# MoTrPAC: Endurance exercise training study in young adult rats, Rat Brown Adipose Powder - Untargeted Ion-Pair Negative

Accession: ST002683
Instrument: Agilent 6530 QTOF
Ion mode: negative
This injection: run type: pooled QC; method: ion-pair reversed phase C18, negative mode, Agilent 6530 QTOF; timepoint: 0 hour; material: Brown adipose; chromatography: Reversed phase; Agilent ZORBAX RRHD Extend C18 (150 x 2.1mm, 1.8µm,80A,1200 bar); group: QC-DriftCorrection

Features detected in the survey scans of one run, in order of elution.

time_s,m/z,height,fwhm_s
409,435.021,6.7e3,4
409,379.039,5.8e3,4
409,506.998,5.4e3,5
409,395.005,5.0e3,4
409,332.970,4.9e3,4
409,457.004,4.7e3,4
409,611.045,3.8e3,7
409,313.005,3.5e3,5
409,482.103,3.3e3,5
409,437.018,2.9e3,5
409,513.015,2.9e3,5
409,319.017,2.2e3,5
409,323.029,2.2e3,4
410,261.029,4.6e3,4
410,477.010,3.1e3,4
410,352.956,2.9e3,4
410,458.999,2.8e3,3
410,401.022,2.7e3,12
410,416.994,2.4e3,4
410,410.980,2.1e3,4
412,455.021,2.4e3,7
412,1039.942,2.1e3,7
413,866.946,3.4e3,5
413,948.942,2.5e3,6
414,409.996,1.0e4,5
414,986.032,7.8e3,4
414,485.970,6.9e3,5
414,629.014,5.5e3,5
414,388.941,3.4e3,5
414,639.042,2.4e3,5
414,776.956,2.1e3,6
414,983.018,1.9e3,6
416,943.078,2.0e3,6
417,617.186,3.5e3,4
417,484.014,2.0e3,5
418,171.007,1.0e4,8
418,462.033,7.4e3,4
418,366.024,4.0e3,5
418,343.023,3.0e3,6
418,365.002,2.6e3,9
418,304.982,2.4e3,7
418,460.134,2.2e3,6
419,965.999,9.6e3,4
419,1087.019,8.8e3,4
419,423.028,8.1e3,14
419,310.101,4.0e3,4
419,110.985,3.7e3,7
419,259.022,3.1e3,14
419,1063.024,2.9e3,3
419,482.113,2.1e3,4
419,424.938,2.0e3,9
420,290.959,5.1e3,9
420,454.962,2.9e3,9
420,446.096,2.7e3,8
420,438.993,2.1e3,12
420,390.931,2.0e3,12
421,234.976,7.7e3,15
421,78.960,5.8e3,12
421,372.960,4.3e3,9
421,296.974,3.1e3,7
421,274.991,2.8e3,13
421,536.963,2.4e3,7
421,328.995,2.0e3,6
422,236.972,4.2e3,14
422,229.012,4.0e3,12
422,432.979,3.4e3,13
422,356.995,2.9e3,13
422,115.921,2.7e3,12
422,350.108,2.5e3,6
422,368.154,2.4e3,12
422,268.977,2.2e3,16
422,236.947,2.2e3,9
422,472.935,1.9e3,11
423,350.978,4.6e3,14
423,346.296,3.2e3,24
423,99.926,3.0e3,12
423,134.895,2.6e3,11
423,401.025,2.3e3,4
424,96.970,5.2e3,16
424,474.967,3.2e3,14
424,311.015,2.8e3,7
424,253.010,2.7e3,12
424,556.972,2.6e3,8
424,219.979,2.5e3,11
424,335.012,2.0e3,14
424,496.954,2.0e3,7
425,423.000,9.6e3,10
425,61.989,8.7e3,15
425,398.981,5.0e3,13
425,282.958,3.0e3,8
425,514.982,2.4e3,12
425,434.952,2.0e3,14
425,511.016,1.9e3,9
426,505.001,7.5e3,8
426,463.011,5.5e3,9
426,498.984,4.9e3,11
426,132.924,4.8e3,14
426,305.023,4.5e3,11
426,276.941,4.3e3,13
426,358.947,4.1e3,11
426,580.987,2.9e3,9
426,456.995,2.7e3,11
426,143.992,2.3e3,9
426,469.028,2.0e3,8
426,277.180,1.9e3,9
427,141.017,1.0e4,12
427,381.009,9.7e3,12
427,340.996,6.6e3,12
427,387.026,4.9e3,11
427,480.984,4.7e3,11
427,374.992,4.3e3,12
427,316.979,3.7e3,14
427,587.003,3.0e3,9
427,100.934,2.9e3,14
427,440.964,2.8e3,12
427,598.956,2.7e3,10
427,522.962,2.5e3,10
427,347.012,2.4e3,9
427,258.991,2.4e3,8
427,482.980,2.3e3,10
427,131.945,2.2e3,11
427,176.988,2.1e3,9
427,401.042,2.0e3,9
427,334.978,2.0e3,13
428,416.981,2.9e3,13
428,714.165,2.7e3,7
428,243.027,2.7e3,6
428,119.947,2.4e3,13
428,117.929,2.0e3,11
429,319.044,7.4e3,12
429,726.041,3.5e3,4
429,856.096,3.3e3,3
429,178.019,3.1e3,4
429,906.135,3.0e3,4
429,796.070,1.9e3,10
430,763.032,7.7e3,10
430,576.031,6.5e3,11
430,774.098,6.3e3,9
430,892.121,6.3e3,8
430,638.024,5.7e3,10
430,673.093,4.3e3,9
430,1086.137,3.6e3,12
430,578.025,3.1e3,11
430,699.081,3.1e3,8
430,613.071,2.5e3,11
430,969.185,2.4e3,10
430,1072.609,2.0e3,8
431,1013.635,3.5e3,8
431,408.011,3.3e3,10
431,963.154,2.6e3,8
431,943.623,2.2e3,8
432,356.059,2.4e3,7
432,60.320,2.0e3,5
432,60.215,1.9e3,5
433,99.118,2.5e3,4
434,982.152,9.0e3,8
434,1012.631,8.2e3,8
434,820.091,2.7e3,10
434,836.121,2.2e3,8
434,673.595,2.1e3,8
434,960.592,2.0e3,7
434,951.605,1.9e3,8
435,1015.638,9.4e3,5
435,698.079,8.5e3,10
435,1016.141,5.7e3,6
435,954.615,5.0e3,5
435,700.076,3.6e3,10
435,559.030,3.3e3,5
435,764.036,3.3e3,10
435,802.024,2.7e3,7
435,1023.621,2.7e3,5
435,655.995,2.7e3,10
435,787.117,2.4e3,9
435,778.043,2.0e3,10
435,551.044,1.9e3,10
436,720.055,1.0e4,5
436,782.062,8.1e3,7
436,726.043,4.6e3,4
436,1064.628,3.9e3,5
436,603.050,3.6e3,11
436,922.131,3.6e3,11
436,856.098,2.8e3,7
436,730.089,2.6e3,6
436,816.031,2.2e3,7
436,826.106,2.2e3,4
436,793.172,2.1e3,11
436,660.012,2.0e3,6
436,944.118,1.9e3,12
437,119.947,2.7e3,6
437,766.089,2.1e3,5
437,804.045,2.1e3,6
438,301.979,1.9e3,14
439,1029.117,2.0e3,8
439,237.950,2.0e3,12
440,1007.135,1.0e4,6
440,385.041,3.0e3,5
440,502.016,2.3e3,8
441,407.023,6.8e3,6
441,219.978,4.8e3,13
441,645.097,4.7e3,6
